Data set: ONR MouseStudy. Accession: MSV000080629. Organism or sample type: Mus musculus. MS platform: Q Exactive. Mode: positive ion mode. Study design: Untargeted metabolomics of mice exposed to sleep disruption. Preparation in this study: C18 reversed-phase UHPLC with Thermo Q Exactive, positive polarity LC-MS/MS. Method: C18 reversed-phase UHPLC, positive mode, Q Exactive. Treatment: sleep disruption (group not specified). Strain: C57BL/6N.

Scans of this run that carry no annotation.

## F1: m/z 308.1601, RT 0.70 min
mz: [70.066, 72.081, 84.045, 84.081, 86.097, 98.096, 105.070, 116.071, 122.096, 123.079, 124.087, 126.091, 129.102, 130.086, 137.107, 138.053, 291.133, 308.157]
intensity: [46, 38, 15, 100, 68, 34, 45, 17, 49, 25, 21, 15, 20, 41, 20, 16, 15, 70]

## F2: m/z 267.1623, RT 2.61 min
mz: [69.070, 72.081, 81.070, 84.081, 93.070, 95.085, 107.049, 107.086, 109.101, 119.085, 120.044, 121.065, 133.101, 139.050, 203.143, 231.138, 249.147, 250.143]
intensity: [61, 56, 71, 100, 53, 55, 62, 55, 57, 64, 63, 61, 57, 54, 59, 83, 57, 67]

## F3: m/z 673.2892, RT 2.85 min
mz: [70.065, 86.096, 163.060, 180.102, 204.064, 205.071, 271.143, 285.159, 329.147, 343.165, 344.173, 345.176, 361.116, 469.256, 501.187, 548.207, 641.257, 673.289]
intensity: [4, 5, 3, 3, 3, 4, 3, 5, 3, 35, 100, 18, 6, 4, 3, 4, 4, 18]

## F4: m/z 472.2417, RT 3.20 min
mz: [84.081, 86.096, 95.086, 107.086, 119.085, 121.101, 124.076, 159.117, 161.133, 166.087, 168.065, 180.102, 181.105, 303.170, 304.173, 347.160, 348.164, 472.243]
intensity: [2, 2, 2, 2, 2, 2, 5, 2, 2, 2, 6, 100, 10, 20, 4, 27, 6, 2]

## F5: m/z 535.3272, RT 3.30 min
mz: [81.070, 84.081, 86.097, 95.086, 107.085, 119.085, 131.085, 133.101, 145.101, 147.117, 159.117, 161.133, 171.117, 173.132, 185.132, 187.148, 219.138, 535.323]
intensity: [67, 57, 63, 75, 77, 72, 52, 70, 98, 53, 100, 52, 61, 78, 69, 64, 60, 98]

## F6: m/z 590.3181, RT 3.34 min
mz: [72.081, 84.081, 107.049, 122.027, 149.060, 205.134, 206.118, 207.121, 220.133, 277.190, 278.194, 281.127, 343.165, 424.259, 425.261, 442.269, 443.273, 590.323]
intensity: [7, 5, 12, 5, 10, 6, 100, 9, 7, 44, 7, 4, 23, 40, 12, 17, 4, 7]

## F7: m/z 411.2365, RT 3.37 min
mz: [70.066, 81.070, 84.081, 93.070, 95.085, 100.076, 105.070, 107.086, 109.101, 119.085, 121.101, 133.101, 145.101, 159.117, 216.159, 392.330, 393.226, 411.236]
intensity: [9, 11, 10, 11, 11, 11, 9, 9, 10, 8, 8, 9, 8, 9, 12, 8, 17, 100]

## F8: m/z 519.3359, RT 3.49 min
mz: [81.070, 95.085, 105.070, 107.086, 119.086, 121.101, 131.086, 133.101, 142.026, 145.101, 147.117, 157.101, 159.117, 171.117, 173.133, 175.148, 187.148, 189.127]
intensity: [63, 79, 72, 61, 80, 58, 63, 69, 85, 93, 55, 56, 83, 66, 100, 95, 64, 58]

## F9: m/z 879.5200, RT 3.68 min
mz: [95.086, 107.086, 119.086, 133.101, 145.101, 159.117, 199.148, 213.164, 227.179, 241.195, 245.154, 247.169, 319.242, 337.252, 355.263, 356.266, 373.274, 374.277]
intensity: [2, 3, 2, 2, 3, 4, 3, 6, 4, 4, 3, 2, 3, 6, 100, 21, 56, 11]

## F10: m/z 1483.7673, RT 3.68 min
mz: [159.117, 213.164, 241.195, 245.154, 313.215, 319.242, 337.252, 355.263, 356.267, 357.271, 373.274, 374.277, 375.281, 391.284, 408.311, 409.314, 426.322, 506.279]
intensity: [2, 2, 2, 2, 2, 2, 4, 100, 25, 2, 85, 21, 2, 4, 15, 4, 3, 2]

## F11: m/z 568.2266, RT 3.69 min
mz: [81.070, 107.086, 393.210, 394.214, 411.221, 412.224, 429.231, 430.236, 447.242, 448.245, 465.252, 491.177, 509.188, 510.194, 527.198, 528.202, 545.209, 546.211]
intensity: [3, 4, 34, 9, 70, 19, 56, 14, 43, 11, 5, 8, 15, 6, 100, 29, 21, 6]

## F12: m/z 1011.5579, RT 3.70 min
mz: [159.117, 173.131, 213.164, 227.179, 235.168, 245.153, 313.215, 319.241, 337.252, 355.263, 356.266, 373.274, 374.277, 391.285, 408.311, 409.315, 426.321, 506.280]
intensity: [4, 2, 3, 2, 2, 2, 3, 2, 4, 100, 21, 92, 19, 5, 19, 4, 3, 2]

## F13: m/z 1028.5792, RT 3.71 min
mz: [70.065, 145.102, 159.117, 213.164, 245.154, 319.242, 337.252, 355.263, 356.267, 373.274, 374.277, 375.279, 391.285, 408.311, 409.314, 413.267, 426.321, 506.277]
intensity: [2, 2, 1, 1, 2, 3, 4, 100, 27, 94, 21, 2, 5, 18, 5, 7, 3, 3]

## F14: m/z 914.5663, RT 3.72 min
mz: [81.070, 145.101, 159.117, 161.133, 213.164, 227.179, 241.195, 245.153, 247.169, 313.215, 319.242, 337.252, 355.263, 356.266, 373.274, 374.277, 391.284, 408.311]
intensity: [3, 2, 4, 2, 4, 2, 3, 3, 2, 3, 3, 7, 100, 24, 81, 19, 6, 7]

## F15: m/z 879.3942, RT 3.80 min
mz: [70.065, 72.081, 86.096, 115.086, 145.028, 177.055, 178.058, 229.155, 248.128, 265.154, 291.134, 293.080, 307.095, 308.067, 325.107, 351.086, 355.264, 439.187]
intensity: [4, 7, 4, 5, 18, 100, 10, 4, 4, 14, 9, 4, 5, 5, 14, 16, 5, 17]

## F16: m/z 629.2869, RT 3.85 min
mz: [81.070, 84.081, 116.070, 126.022, 147.044, 167.071, 180.102, 202.084, 238.074, 295.141, 313.151, 314.156, 325.151, 327.131, 355.263, 381.142, 382.146, 629.293]
intensity: [7, 5, 4, 22, 18, 8, 7, 24, 20, 9, 100, 13, 12, 13, 10, 27, 12, 27]

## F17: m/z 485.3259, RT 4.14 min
mz: [81.070, 93.070, 95.086, 107.085, 109.101, 119.085, 121.101, 133.101, 145.101, 147.117, 159.117, 161.132, 173.133, 175.148, 187.148, 201.164, 427.248, 485.329]
intensity: [62, 39, 78, 46, 55, 51, 53, 54, 66, 61, 63, 39, 56, 54, 43, 48, 47, 100]

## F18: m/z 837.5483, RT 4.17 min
mz: [70.066, 91.927, 428.248, 429.261, 430.264, 431.276, 432.278, 449.288]
intensity: [2, 1, 1, 100, 34, 48, 9, 1]

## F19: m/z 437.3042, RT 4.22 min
mz: [81.070, 95.085, 107.085, 119.086, 121.101, 133.101, 145.101, 147.117, 149.133, 159.117, 161.133, 173.132, 175.148, 185.132, 187.148, 189.164, 201.164, 437.302]
intensity: [24, 36, 30, 34, 21, 28, 33, 27, 20, 100, 32, 34, 53, 28, 71, 28, 31, 56]

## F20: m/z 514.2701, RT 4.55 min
mz: [95.086, 135.116, 177.054, 224.077, 251.115, 253.095, 281.126, 296.136, 335.209, 336.212, 380.231, 406.247, 432.262, 450.273, 451.276, 497.323, 499.249, 514.271]
intensity: [1, 1, 1, 2, 5, 7, 2, 1, 16, 3, 4, 4, 2, 100, 29, 1, 1, 79]

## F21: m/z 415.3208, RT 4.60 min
mz: [81.070, 95.086, 97.101, 107.086, 109.101, 119.086, 121.101, 133.101, 135.117, 145.101, 147.117, 159.117, 161.133, 289.216, 303.231, 397.310, 398.313, 415.323]
intensity: [48, 52, 38, 74, 44, 46, 42, 56, 31, 53, 69, 65, 50, 48, 44, 99, 40, 100]

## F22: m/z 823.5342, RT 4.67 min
mz: [72.081, 120.081, 174.055, 202.087, 337.236, 357.280, 360.156, 395.225, 395.295, 413.236, 413.295, 414.240, 431.242, 432.244, 449.258, 450.259, 467.267, 823.539]
intensity: [3, 4, 12, 4, 24, 9, 9, 20, 3, 100, 5, 20, 86, 19, 39, 9, 12, 8]

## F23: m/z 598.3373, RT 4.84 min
mz: [93.070, 95.085, 145.101, 146.060, 147.064, 147.117, 159.116, 162.055, 163.059, 174.055, 190.050, 191.053, 192.065, 208.060, 209.064, 355.263, 356.267, 447.347]
intensity: [3, 3, 3, 44, 3, 3, 3, 100, 8, 5, 49, 5, 10, 94, 10, 28, 7, 3]

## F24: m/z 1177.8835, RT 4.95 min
mz: [81.070, 135.117, 147.117, 149.132, 161.132, 175.148, 189.164, 195.138, 215.179, 221.154, 229.195, 243.210, 247.169, 321.257, 339.268, 357.279, 358.282, 375.289]
intensity: [3, 5, 3, 4, 4, 4, 3, 5, 7, 5, 3, 4, 4, 4, 12, 100, 18, 5]

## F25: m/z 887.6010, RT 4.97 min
mz: [155.010, 413.266, 414.270, 415.282, 416.285, 495.308, 496.312]
intensity: [2, 3, 2, 12, 2, 100, 27]
